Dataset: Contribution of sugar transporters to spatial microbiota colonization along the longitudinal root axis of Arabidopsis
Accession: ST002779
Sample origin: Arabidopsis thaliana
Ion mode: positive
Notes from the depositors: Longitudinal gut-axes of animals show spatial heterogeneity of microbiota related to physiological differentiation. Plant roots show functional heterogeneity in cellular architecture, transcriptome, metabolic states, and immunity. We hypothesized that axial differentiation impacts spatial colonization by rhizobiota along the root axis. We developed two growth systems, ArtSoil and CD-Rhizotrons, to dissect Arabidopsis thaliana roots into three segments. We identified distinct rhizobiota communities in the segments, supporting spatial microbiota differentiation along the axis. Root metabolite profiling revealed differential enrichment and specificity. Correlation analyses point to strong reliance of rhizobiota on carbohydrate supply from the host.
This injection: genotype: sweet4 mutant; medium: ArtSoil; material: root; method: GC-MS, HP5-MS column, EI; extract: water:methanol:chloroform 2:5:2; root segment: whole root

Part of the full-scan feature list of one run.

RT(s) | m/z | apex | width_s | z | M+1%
674 | 205.0 | 3.2e3 | 2 | - | -
674 | 191.0 | 2.6e3 | 3 | - | -
674 | 99.0 | 2.4e3 | 4 | - | -
674 | 206.0 | 1.7e3 | 2 | - | -
674 | 294.1 | 1.6e3 | 2 | - | -
674 | 164.0 | 1.5e3 | 2 | - | -
675 | 292.1 | 7.9e3 | 2 | - | -
675 | 334.1 | 7.7e3 | 2 | 1 | 32
675 | 70.0 | 7.2e3 | 2 | - | -
675 | 163.1 | 6.8e3 | 2 | - | -
675 | 142.0 | 6.1e3 | 2 | - | -
675 | 132.0 | 5.7e3 | 3 | - | -
675 | 172.1 | 5.6e3 | 2 | - | -
675 | 115.0 | 4.7e3 | 3 | - | -
675 | 190.1 | 4.6e3 | 2 | - | -
675 | 221.0 | 3.5e3 | 2 | - | -
675 | 119.0 | 3.2e3 | 3 | - | -
675 | 160.0 | 3.1e3 | 2 | - | -
675 | 173.0 | 1.8e3 | 2 | - | -
675 | 151.0 | 1.3e3 | 3 | - | -
675 | 72.1 | 8.7e3 | 4 | - | -
675 | 244.1 | 4.6e3 | 2 | - | -
675 | 144.0 | 2.6e3 | 2 | - | -
675 | 98.0 | 2.4e3 | 3 | - | -
675 | 246.1 | 1.6e3 | 2 | - | -
675 | 262.1 | 1.5e3 | 2 | - | -
676 | 154.0 | 3.7e3 | 2 | - | -
676 | 67.0 | 2.8e3 | 4 | - | -
676 | 93.6 | 2.5e3 | 2 | - | -
676 | 121.6 | 8.1e3 | 2 | - | -
676 | 140.0 | 5.9e3 | 2 | - | -
676 | 229.1 | 1.3e3 | 2 | - | -
676 | 228.1 | 2.9e3 | 2 | - | -
676 | 112.0 | 2.5e3 | 2 | - | -
676 | 273.1 | 2.3e3 | 2 | - | -
676 | 93.9 | 2.3e3 | 2 | - | -
676 | 141.0 | 2.1e3 | 2 | - | -
676 | 214.0 | 3.2e3 | 2 | - | -
676 | 83.0 | 2.3e3 | 4 | - | -
676 | 124.0 | 1.3e3 | 2 | - | -
